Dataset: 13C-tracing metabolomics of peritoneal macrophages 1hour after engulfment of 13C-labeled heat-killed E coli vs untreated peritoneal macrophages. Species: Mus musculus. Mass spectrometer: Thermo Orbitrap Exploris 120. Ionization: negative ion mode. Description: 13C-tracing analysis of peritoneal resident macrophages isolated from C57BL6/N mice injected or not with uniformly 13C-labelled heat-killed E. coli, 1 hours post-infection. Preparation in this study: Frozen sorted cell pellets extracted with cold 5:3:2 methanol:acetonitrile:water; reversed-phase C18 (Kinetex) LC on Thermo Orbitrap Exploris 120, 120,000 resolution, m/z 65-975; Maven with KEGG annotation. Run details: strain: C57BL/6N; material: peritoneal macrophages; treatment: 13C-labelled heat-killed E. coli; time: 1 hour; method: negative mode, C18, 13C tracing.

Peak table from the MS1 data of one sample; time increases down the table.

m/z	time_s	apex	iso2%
93.021	139	2.5e5	-
79.957	139	2.5e5	-
171.066	139	2.3e5	-
148.953	139	2.1e5	-
698.513	139	1.9e5	-
94.060	139	1.9e5	-
839.564	139	1.8e5	-
672.498	139	1.7e5	-
126.936	139	1.4e5	-
907.534	139	9.7e5	-
919.444	139	5.8e5	-
808.520	139	3.7e5	-
769.538	139	3.3e5	-
629.003	139	2.5e5	-
379.244	139	2.3e5	-
201.958	139	2.1e5	-
372.294	139	1.2e5	-
729.471	140	2.3e5	-
427.306	140	1.9e5	-
99.045	140	1.9e5	-
132.900	140	1.9e5	-
703.600	140	1.8e5	-
538.387	140	1.6e5	-
337.185	140	1.4e5	-
787.512	140	1.3e5	-
408.269	140	3.8e5	-
231.087	140	2.2e5	-
727.548	140	2.0e5	-
753.638	140	1.7e5	-
466.311	140	1.6e5	-
451.325	140	1.5e5	-
403.343	140	1.3e5	-
445.239	141	9.8e5	-
688.492	141	8.0e5	-
757.503	141	6.5e5	-
611.384	141	5.8e5	-
97.328	141	5.8e5	-
342.178	141	5.5e5	-
710.476	141	3.4e5	-
392.284	141	3.3e5	-
684.461	141	3.1e5	-
721.482	141	2.3e5	-
347.262	141	2.1e5	-
425.328	141	1.9e5	-
329.161	141	1.2e5	-
355.286	141	3.5e5	-
342.173	141	2.3e5	-
842.593	141	1.7e5	-
385.296	141	1.6e5	-
257.139	141	1.6e5	-
734.505	141	1.4e5	-
487.346	141	1.3e5	-
702.516	141	1.2e5	-
817.579	141	1.2e5	-
774.545	141	4.3e5	-
397.254	141	2.8e5	-
784.514	141	2.7e5	-
344.175	141	2.4e5	-
441.359	141	1.8e5	-
768.529	141	1.4e5	-
368.193	141	1.4e5	-
397.333	141	1.1e5	-
311.259	141	9.8e5	-
819.595	141	5.1e5	-
426.188	141	3.7e5	-
313.275	141	3.6e5	-
561.438	141	2.1e5	-
614.563	141	1.9e5	-
160.038	141	1.7e5	-
785.557	141	1.7e5	-
173.118	141	1.5e5	-
331.140	141	1.4e5	-
705.471	141	1.3e5	-
551.363	142	2.8e5	-
301.129	142	1.4e5	-
367.285	142	3.7e5	-
332.174	142	2.6e5	-
314.168	142	1.8e5	-
390.295	142	1.6e5	-
805.503	142	4.0e5	-
279.164	142	1.9e5	-
249.078	142	1.9e5	-
194.049	142	1.8e5	-
569.329	142	1.4e5	-
95.280	142	6.2e5	-
774.561	142	2.7e5	-
824.576	142	2.1e5	-
770.542	142	2.1e5	-
713.476	142	2.0e5	-
343.995	142	1.8e5	-
288.778	142	1.7e5	-
236.092	142	1.4e5	-
438.253	142	1.4e5	-
861.550	142	1.3e5	-
783.518	143	4.4e5	-
876.583	143	3.5e5	-
95.392	143	3.1e5	-
315.254	143	2.1e5	-
901.594	143	1.9e5	-
809.534	143	1.8e5	-
